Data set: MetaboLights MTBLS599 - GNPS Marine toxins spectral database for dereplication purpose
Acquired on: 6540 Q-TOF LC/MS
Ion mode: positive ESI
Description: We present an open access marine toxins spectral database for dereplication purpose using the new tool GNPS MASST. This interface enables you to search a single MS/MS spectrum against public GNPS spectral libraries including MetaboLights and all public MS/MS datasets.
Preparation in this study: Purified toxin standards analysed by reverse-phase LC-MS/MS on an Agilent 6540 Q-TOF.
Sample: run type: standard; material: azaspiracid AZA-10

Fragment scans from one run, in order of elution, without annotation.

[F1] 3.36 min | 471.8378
m/z          rel. int.
-------------------------
62.928       1000
64.927       382
65.037       102
67.053       210
69.032       71
69.069       99
70.065       100
71.049       175
73.027       160
77.038       368
79.053       182
80.054       59
81.069       192
84.080       67
87.043       129
89.059       183
90.975       133
91.053       247
93.068       80
95.085       148
97.064       91
99.043       54
101.060      100
102.090      71
105.068      92
107.083      73
109.063      70
115.052      54
123.080      107
123.116      90
128.061      61
133.085      57
139.913      62
190.911      82
365.276      61
451.332      66

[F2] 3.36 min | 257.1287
m/z          rel. int.
-------------------------
62.928       1000
64.927       456
65.038       214
67.054       286
68.051       71
69.070       123
70.066       121
71.048       199
71.085       82
72.936       65
73.027       146
77.038       327
79.053       203
81.069       225
84.959       69
87.044       187
89.059       255
91.054       227
93.069       124
94.065       80
95.084       94
101.059      60
102.090      74
105.069      67
107.085      60
109.066      68
109.099      66
115.053      79
119.085      72
121.098      78
123.079      120
123.116      82
133.083      62
133.098      66
139.913      76
190.911      69

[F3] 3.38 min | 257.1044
m/z          rel. int.
-------------------------
62.923       1000
64.921       449
65.032       122
67.047       244
69.063       103
70.058       76
71.042       214
73.021       108
77.031       419
79.046       178
80.045       125
81.062       224
83.078       77
84.074       62
85.021       63
87.035       147
89.051       213
90.967       123
91.044       261
93.061       102
95.076       151
97.055       78
102.081      69
105.060      140
107.039      58
107.075      70
109.055      74
109.089      69
119.074      66
121.089      61
122.913      60
123.068      117
123.104      108
139.900      73
190.893      70
202.085      58

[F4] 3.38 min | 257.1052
m/z          rel. int.
-------------------------
62.922       1000
64.921       451
65.031       127
67.047       205
68.042       58
69.027       70
69.063       94
70.058       82
71.041       196
72.073       66
73.021       132
77.030       327
78.035       56
79.046       260
80.043       85
81.061       170
84.071       103
84.951       63
87.036       126
89.050       211
90.967       68
91.045       248
93.059       121
94.055       81
95.074       83
97.055       99
101.049      65
102.080      68
105.060      105
107.072      63
113.048      72
115.042      75
123.067      72
123.105      58
124.099      57
133.072      93

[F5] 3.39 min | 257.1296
m/z          rel. int.
-------------------------
62.928       1000
64.926       320
65.038       214
67.054       213
69.070       132
70.065       101
71.048       121
72.081       61
73.028       147
77.039       289
79.054       228
80.050       90
81.069       186
84.081       93
87.043       133
89.059       259
90.976       124
91.054       226
93.068       114
95.086       98
97.064       56
102.091      61
105.069      128
106.064      65
107.078      67
109.066      93
119.085      67
121.100      66
123.079      122
123.114      64
129.068      58
130.065      61
133.086      61
133.098      59
139.912      62
190.910      63

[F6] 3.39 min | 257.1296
m/z          rel. int.
-------------------------
62.928       1000
64.927       419
65.038       116
67.053       232
69.033       61
69.069       94
70.064       129
71.048       167
71.083       57
73.028       166
77.038       424
79.054       204
80.053       81
81.069       188
84.079       103
87.043       189
89.059       307
90.976       95
91.054       259
93.056       60
93.069       108
94.064       82
95.084       143
97.064       75
101.059      71
102.090      62
103.053      61
105.069      169
106.065      66
107.084      88
109.100      64
117.068      84
119.084      105
123.079      116
129.066      83
133.085      98

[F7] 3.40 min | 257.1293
m/z          rel. int.
-------------------------
62.928       1000
64.927       455
65.038       202
67.054       234
69.033       92
69.069       140
70.065       69
71.048       157
71.084       77
73.028       119
77.038       404
79.054       223
80.050       97
81.069       224
83.084       72
84.080       116
84.959       62
87.043       185
89.059       289
90.975       122
91.054       292
93.069       125
94.064       82
95.084       140
97.064       65
99.043       76
102.090      102
105.068      91
107.084      91
109.065      92
109.100      92
119.084      111
123.081      92
123.115      89
133.085      81
202.109      61

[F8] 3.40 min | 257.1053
m/z          rel. int.
-------------------------
62.922       1000
64.920       395
65.032       106
67.047       327
69.027       64
69.062       91
70.059       116
71.042       186
73.021       181
77.031       358
79.046       172
80.044       74
81.061       204
82.057       62
83.040       89
83.077       92
84.072       111
84.951       67
87.035       154
89.051       162
90.967       113
91.045       280
93.060       238
94.057       66
95.075       117
97.055       67
101.048      85
102.080      72
105.059      105
106.055      71
109.054      67
117.044      65
119.073      78
123.069      93
129.056      68
174.920      67

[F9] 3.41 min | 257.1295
m/z          rel. int.
-------------------------
62.928       1000
64.926       457
65.038       97
67.054       211
69.033       74
69.070       139
70.065       113
71.049       191
73.028       108
77.038       312
79.054       246
80.053       98
81.069       223
83.049       94
83.085       65
84.080       102
85.028       72
87.043       116
89.059       275
90.976       98
91.054       297
93.068       135
94.063       70
95.085       102
97.064       63
99.042       69
102.090      68
105.068      91
107.050      76
107.085      93
109.101      59
119.084      94
123.078      145
123.115      125
128.060      71
133.067      64

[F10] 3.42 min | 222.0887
m/z          rel. int.
-------------------------
62.928       1000
64.926       452
65.038       98
67.053       244
69.070       137
70.065       100
71.049       129
73.027       132
77.038       318
79.054       158
80.053       72
81.069       200
82.064       70
84.080       93
85.030       68
87.043       168
89.060       181
90.976       100
91.054       207
93.069       156
94.065       63
95.085       123
98.983       62
99.044       71
105.068      97
106.068      65
107.084      89
109.100      101
113.058      64
119.085      85
121.100      69
123.080      136
123.115      90
124.113      73
131.070      60
133.085      62

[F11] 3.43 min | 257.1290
m/z          rel. int.
-------------------------
62.929       1000
64.926       405
65.038       97
67.054       209
68.051       53
69.033       58
69.068       117
70.065       63
71.049       166
72.937       80
73.028       107
77.038       393
79.053       199
80.052       107
81.069       180
85.028       65
87.043       109
89.059       192
90.975       95
91.054       187
92.048       58
93.069       115
94.064       75
95.084       187
97.065       69
99.042       52
105.069      71
107.084      97
109.065      84
109.100      53
112.895      60
115.054      52
123.079      136
123.115      58
124.111      84
133.082      58

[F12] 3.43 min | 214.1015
m/z          rel. int.
-------------------------
62.928       1000
64.926       417
65.038       125
67.053       261
69.069       104
70.065       104
71.049       197
73.028       137
77.038       337
79.054       187
80.947       65
81.069       208
87.043       145
89.059       250
90.976       106
91.054       219
93.069       158
94.066       76
95.084       147
97.064       82
98.984       58
101.058      71
102.090      76
105.069      88
107.085      75
109.101      72
113.059      62
119.084      121
121.099      78
123.080      152
123.116      72
124.112      58
128.060      92
133.084      99
133.099      66
134.096      72

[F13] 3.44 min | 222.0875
m/z          rel. int.
-------------------------
62.929       1000
64.926       465
65.038       103
67.053       275
69.033       77
69.069       115
70.064       96
71.048       224
71.085       85
73.029       138
77.038       354
79.054       265
80.054       77
81.069       193
84.080       113
87.044       165
89.059       218
90.976       120
91.054       264
93.069       167
94.066       68
95.084       109
97.064       93
98.984       68
101.059      75
102.090      107
105.068      139
106.064      86
109.067      63
112.896      69
115.053      91
119.084      68
123.079      103
123.116      105
124.118      65
133.084      73

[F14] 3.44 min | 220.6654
m/z          rel. int.
-------------------------
62.929       1000
64.926       434
65.038       177
67.054       274
69.068       81
71.048       204
71.085       93
73.028       113
73.063       71
77.038       408
79.054       268
80.051       79
81.069       285
83.085       70
84.080       81
84.959       79
87.043       201
89.059       245
90.976       137
91.053       327
93.067       168
94.065       99
95.084       162
97.064       126
98.984       71
99.044       131
102.092      81
105.069      177
106.064      66
107.085      78
109.066      70
109.100      80
123.080      107
123.116      84
129.067      69
133.086      96

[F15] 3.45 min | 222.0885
m/z          rel. int.
-------------------------
62.928       1000
64.927       401
65.037       100
67.054       263
69.033       77
69.069       82
70.065       159
71.049       131
73.028       192
77.038       386
79.054       282
80.053       88
80.974       74
81.070       182
83.049       71
84.080       90
84.960       74
87.044       175
89.059       361
90.976       148
91.054       264
93.069       174
95.085       108
98.982       99
102.091      72
105.069      193
107.084      75
109.100      100
119.085      137
121.096      82
123.079      126
123.116      71
128.061      95
133.084      85
139.915      107
158.964      73

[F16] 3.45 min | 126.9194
m/z          rel. int.
-------------------------
62.929       1000
64.927       463
65.038       93
67.054       286
69.033       68
69.070       131
70.065       132
71.049       156
73.028       132
77.038       385
78.044       66
79.054       212
80.947       58
81.070       153
83.085       65
84.080       67
87.043       155
89.059       263
90.977       92
91.054       276
93.070       132
95.060       68
95.084       124
97.063       73
98.983       72
99.043       68
102.090      103
105.067      78
106.065      83
107.048      73
107.085      82
113.060      61
115.053      75
119.083      104
123.080      141
123.116      84

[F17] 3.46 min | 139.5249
m/z          rel. int.
-------------------------
62.928       1000
64.927       411
65.038       113
67.054       273
68.051       66
69.032       87
69.069       134
70.065       64
71.049       131
73.028       119
77.038       416
79.054       227
80.050       92
80.973       68
81.070       182
83.048       61
84.080       70
84.959       63
87.043       125
89.059       274
90.976       88
91.054       243
93.069       170
94.065       78
95.085       132
97.065       86
98.984       120
101.060      64
105.070      195
107.049      68
107.084      95
109.064      60
109.100      62
123.079      109
133.084      81
133.100      65

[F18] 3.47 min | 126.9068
m/z          rel. int.
-------------------------
62.922       1000
64.920       424
65.031       159
67.047       280
69.026       103
69.063       127
70.057       79
71.041       186
73.021       97
77.030       293
79.046       188
81.061       265
83.041       75
83.077       61
84.071       79
87.035       108
89.050       261
90.967       108
91.045       319
93.060       108
95.038       64
95.049       62
95.076       114
97.056       89
98.974       92
99.035       64
101.048      81
105.059      114
107.038      68
107.074      76
109.089      69
115.041      71
117.056      83
119.072      89
120.069      86
123.067      134

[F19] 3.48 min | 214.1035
m/z          rel. int.
-------------------------
62.929       1000
64.927       431
65.038       203
67.054       246
69.032       64
69.069       165
70.067       59
71.049       173
73.028       59
77.038       402
79.053       260
80.948       75
81.070       191
83.048       70
83.085       63
84.080       86
87.043       197
89.059       193
90.976       144
91.054       284
93.070       172
95.085       166
97.063       79
98.982       89
99.043       76
101.059      86
102.091      64
105.068      142
107.083      85
109.099      112
112.895      67
115.053      60
119.083      76
123.080      106
123.116      93
133.087      71

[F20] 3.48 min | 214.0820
m/z          rel. int.
-------------------------
62.923       1000
64.921       472
65.032       125
67.047       354
69.026       74
69.063       134
70.059       85
71.043       259
73.021       101
77.031       285
78.031       68
79.047       258
80.042       57
81.062       194
83.042       66
84.073       95
87.036       179
89.050       164
90.967       106
91.045       268
93.061       105
95.041       60
95.076       137
97.056       94
98.975       86
102.081      137
105.060      184
106.057      68
107.038      85
109.060      62
115.043      90
119.072      78
123.069      94
123.106      81
139.901      59
158.948      79

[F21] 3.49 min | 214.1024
m/z          rel. int.
-------------------------
62.928       1000
64.926       420
65.038       140
67.053       359
69.032       79
69.070       110
70.065       100
71.049       147
73.027       118
77.038       395
79.053       190
81.068       191
83.084       59
84.081       113
87.043       117
89.059       251
90.976       106
91.054       285
93.069       158
95.085       123
97.064       93
98.983       77
99.044       97
102.091      93
105.070      61
107.083      107
109.067      88
109.100      71
115.053      78
119.085      68
123.079      199
123.116      80
128.060      63
132.081      59
133.085      72
190.911      98

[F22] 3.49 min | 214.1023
m/z          rel. int.
-------------------------
62.929       1000
64.927       447
65.037       134
67.054       314
69.033       78
69.069       124
70.065       69
71.048       208
73.028       70
77.038       408
79.054       216
81.069       299
83.085       73
84.080       111
84.959       94
87.044       264
89.060       248
90.976       99
91.054       323
93.068       102
94.065       81
95.084       151
97.065       110
98.984       111
101.059      100
102.091      68
105.068      114
107.048      66
107.084      78
108.080      64
109.065      84
119.084      84
123.081      106
123.116      94
133.085      88
133.099      67

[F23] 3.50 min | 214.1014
m/z          rel. int.
-------------------------
62.928       1000
64.927       390
65.038       144
67.053       242
69.033       69
69.069       117
70.065       122
71.048       131
73.029       99
77.038       340
79.054       151
80.051       54
80.973       63
81.069       162
87.043       115
89.059       166
90.976       104
91.053       233
93.066       120
95.084       162
97.065       101
99.044       54
101.059      62
102.091      64
105.068      131
106.064      50
107.084      88
109.100      53
115.052      73
117.069      54
119.084      62
121.100      52
123.080      69
123.115      74
133.084      91
190.911      78

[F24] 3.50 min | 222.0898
m/z          rel. int.
-------------------------
62.929       1000
64.927       440
65.038       222
67.054       331
69.069       123
70.064       87
71.048       146
71.085       93
73.028       118
77.038       406
79.053       251
80.947       71
80.973       98
81.069       261
84.081       119
85.064       99
87.043       183
89.059       315
90.977       149
91.054       280
93.057       72
93.068       129
94.064       92
95.084       182
97.064       93
98.984       102
101.060      91
105.069      148
107.084      74
109.101      70
113.060      70
115.052      105
123.079      101
123.116      106
133.085      91
190.911      97

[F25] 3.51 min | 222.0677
m/z          rel. int.
-------------------------
62.923       1000
64.920       384
65.032       128
67.047       212
69.063       162
70.058       58
71.042       199
73.021       92
77.031       347
79.046       169
80.045       60
81.061       163
83.078       60
84.072       92
87.035       139
89.051       271
90.967       122
91.044       202
93.059       69
95.076       135
97.055       79
98.975       126
101.051      69
102.082      79
105.059      131
109.056      86
109.089      76
111.033      61
115.027      56
115.040      57
117.057      68
119.074      59
121.088      64
123.068      82
133.075      98
139.900      84

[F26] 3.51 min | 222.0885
m/z          rel. int.
-------------------------
62.929       1000
64.927       543
65.038       150
67.053       291
69.033       109
69.069       100
70.063       97
71.049       126
71.085       57
73.028       110
77.038       382
79.054       204
80.051       146
81.069       179
83.049       61
84.080       85
84.960       60
87.044       162
89.059       289
90.976       105
91.054       240
93.069       228
95.050       55
95.084       164
97.064       86
98.984       144
102.091      108
105.069      92
109.100      59
115.053      73
119.085      79
123.080      131
123.115      106
133.083      59
139.913      89
190.910      60

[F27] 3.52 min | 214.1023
m/z          rel. int.
-------------------------
62.929       1000
64.926       435
65.038       122
67.054       250
69.033       86
69.070       171
70.065       105
71.048       148
73.028       104
77.037       369
79.054       275
80.052       146
80.947       70
81.070       234
83.050       81
83.084       90
87.043       162
89.059       225
90.976       80
91.054       316
93.069       130
94.066       75
95.085       149
97.063       70
98.983       131
102.091      100
103.054      72
105.069      109
107.048      70
107.084      119
115.052      119
119.084      94
123.081      99
123.116      74
128.061      72
133.084      84

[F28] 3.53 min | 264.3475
m/z          rel. int.
-------------------------
62.929       1000
64.926       458
65.038       98
67.053       241
69.034       59
69.069       115
70.064       98
71.049       217
73.028       125
77.038       356
79.053       205
80.054       61
80.947       59
80.973       63
81.069       163
83.084       67
84.081       74
84.959       79
87.043       183
89.059       258
90.976       159
91.053       194
93.069       114
95.085       159
97.066       77
98.984       92
102.091      80
105.069      59
107.084      111
109.064      66
109.100      71
115.052      64
119.083      72
123.080      122
123.115      102
133.086      80

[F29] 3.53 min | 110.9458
m/z          rel. int.
-------------------------
62.928       1000
64.927       390
65.038       148
67.041       49
67.054       318
69.033       49
69.069       115
70.065       129
71.049       205
73.027       91
73.065       100
77.038       380
79.054       288
80.948       47
80.973       54
81.068       242
83.085       74
84.080       69
85.027       74
87.044       124
89.059       233
90.976       125
91.054       279
93.069       143
95.061       54
95.085       94
97.065       74
98.984       126
101.021      54
102.091      101
105.069      79
106.067      53
107.047      67
107.084      112
109.067      54
109.100      80

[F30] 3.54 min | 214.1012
m/z          rel. int.
-------------------------
62.929       1000
64.927       427
65.038       117
67.054       214
69.033       76
69.069       176
70.065       100
71.049       203
71.086       95
73.028       149
77.038       372
79.053       239
80.051       105
81.069       201
83.084       81
84.080       126
87.044       173
89.060       210
90.977       155
91.054       266
93.069       130
95.084       199
97.065       85
98.982       82
101.059      101
102.090      71
105.069      120
106.065      101
107.049      90
107.083      71
109.064      77
109.102      70
113.059      70
123.081      90
123.116      73
133.086      77

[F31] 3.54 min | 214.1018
m/z          rel. int.
-------------------------
62.928       1000
64.927       385
65.038       152
67.053       319
69.033       121
69.069       142
70.065       112
71.049       122
72.936       85
73.028       113
77.038       428
79.054       340
80.052       88
81.069       234
83.049       79
83.086       99
84.079       121
87.043       218
89.059       346
90.976       117
91.053       217
93.068       212
95.084       174
97.063       82
98.983       90
101.059      83
102.090      110
105.070      189
106.067      92
107.084      119
109.099      79
115.053      105
119.084      80
123.079      145
123.117      111
133.085      82

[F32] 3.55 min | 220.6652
m/z          rel. int.
-------------------------
62.929       1000
64.927       429
65.037       125
67.054       243
69.033       69
69.070       127
70.065       105
71.049       154
73.027       102
77.038       307
79.054       234
81.070       187
84.080       126
87.043       148
89.059       258
90.976       78
91.054       281
93.068       145
95.085       157
98.983       74
99.043       65
101.059      86
102.091      65
105.069      141
107.049      68
107.085      89
109.064      91
115.054      63
119.085      93
121.101      74
123.082      137
123.114      75
128.062      64
129.069      69
133.085      88
190.912      67

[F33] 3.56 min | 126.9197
m/z          rel. int.
-------------------------
62.929       1000
64.927       441
65.038       86
67.053       378
69.069       234
70.065       155
71.048       165
73.027       164
77.038       331
79.053       294
80.051       83
81.069       309
84.080       103
85.065       78
87.044       214
89.059       247
90.977       102
91.054       293
92.056       72
93.069       116
95.052       73
95.084       200
97.063       73
98.983       98
101.057      91
102.091      99
105.070      186
106.065      67
107.049      98
107.084      83
109.100      86
113.058      67
117.068      87
119.085      128
121.099      95
123.080      178

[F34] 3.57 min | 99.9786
m/z          rel. int.
-------------------------
60.043       58
62.929       1000
64.927       531
65.037       169
67.054       345
69.069       156
70.064       112
71.048       203
73.028       177
77.038       427
79.054       267
80.052       121
80.946       65
80.974       86
81.070       238
83.084       122
84.081       105
87.044       160
87.058       52
89.059       315
90.976       76
91.054       238
93.069       101
94.065       96
95.085       148
97.064       111

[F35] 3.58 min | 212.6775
m/z          rel. int.
-------------------------
62.929       1000
64.927       383
65.038       141
67.054       240
69.069       131
70.065       92
71.049       133
73.028       122
77.038       395
79.053       159
81.069       190
83.047       82
83.085       73
84.081       106
87.043       174
88.076       69
89.059       224
90.976       113
91.054       245
93.069       111
94.065       79
95.085       131
97.064       79
98.983       92
101.059      82
102.090      77
105.069      141
106.066      65
107.084      106
109.065      89
109.101      111
113.059      65
115.054      99
119.084      90
121.064      65
123.079      134

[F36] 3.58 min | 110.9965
m/z          rel. int.
-------------------------
62.929       1000
64.927       607
65.038       144
67.053       215
69.033       65
69.070       95
70.065       132
71.049       179
72.937       78
73.028       144
77.038       467
79.053       269
81.070       234
83.084       90
84.080       144
85.028       66
87.043       149
88.075       62
89.059       215
90.976       78
91.054       321
93.055       69
93.069       137
94.065       97
95.085       128
97.065       99
98.983       143
99.043       75
101.059      93
102.089      68
105.069      97
107.047      69
107.084      121
109.064      66
109.074      73
109.100      75

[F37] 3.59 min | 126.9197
m/z          rel. int.
-------------------------
62.928       1000
64.927       419
65.038       138
67.054       342
69.069       122
70.066       169
71.048       242
73.028       101
77.038       378
79.054       191
80.054       112
80.947       58
81.069       231
84.080       129
84.958       79
87.044       191
89.059       344
90.976       143
91.054       211
93.069       127
95.085       170
97.064       113
98.984       99
99.044       98
102.091      69
105.070      131
107.048      92
107.084      74
109.066      72
109.101      83
113.059      78
115.052      71
117.069      58
119.085      69
123.079      100
123.117      98

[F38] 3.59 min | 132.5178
m/z          rel. int.
-------------------------
62.928       1000
64.927       468
65.038       107
67.054       314
69.032       79
69.069       171
70.064       150
71.049       179
71.085       67
73.028       102
77.038       392
79.053       224
81.069       223
83.049       91
83.085       68
87.043       157
89.059       284
90.976       73
91.054       298
93.069       161
94.066       92
95.047       76
95.085       172
97.065       67
98.983       146
99.043       72
101.059      75
105.069      182
106.065      86
107.085      108
109.101      66
111.044      85
119.085      82
120.081      64
123.079      109
123.116      72

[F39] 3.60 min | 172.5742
m/z          rel. int.
-------------------------
62.929       1000
64.927       504
65.038       153
67.054       273
69.069       198
70.065       132
71.049       173
71.085       81
72.081       88
73.029       88
77.038       507
79.053       182
80.053       100
81.069       284
84.080       144
87.044       244
89.059       251
90.976       100
91.053       276
93.056       93
93.069       132
94.064       107
95.086       146
97.064       87
98.983       117
105.069      192
107.085      141
109.101      80
115.053      124
117.069      102
119.085      121
121.101      85
123.080      115
123.116      80
133.086      73
139.913      82

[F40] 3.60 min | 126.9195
m/z          rel. int.
-------------------------
62.928       1000
64.927       440
65.038       114
67.053       248
69.069       69
70.065       96
71.049       160
73.028       166
77.038       390
79.054       216
80.948       75
80.971       89
81.069       273
82.066       78
84.081       65
87.044       101
89.059       303
90.976       110
91.054       245
93.070       147
94.066       84
95.085       116
97.065       81
98.984       104
99.043       66
101.059      74
105.069      116
107.048      70
107.084      76
109.100      67
111.080      68
113.059      63
115.054      75
119.085      75
123.080      99
123.116      69
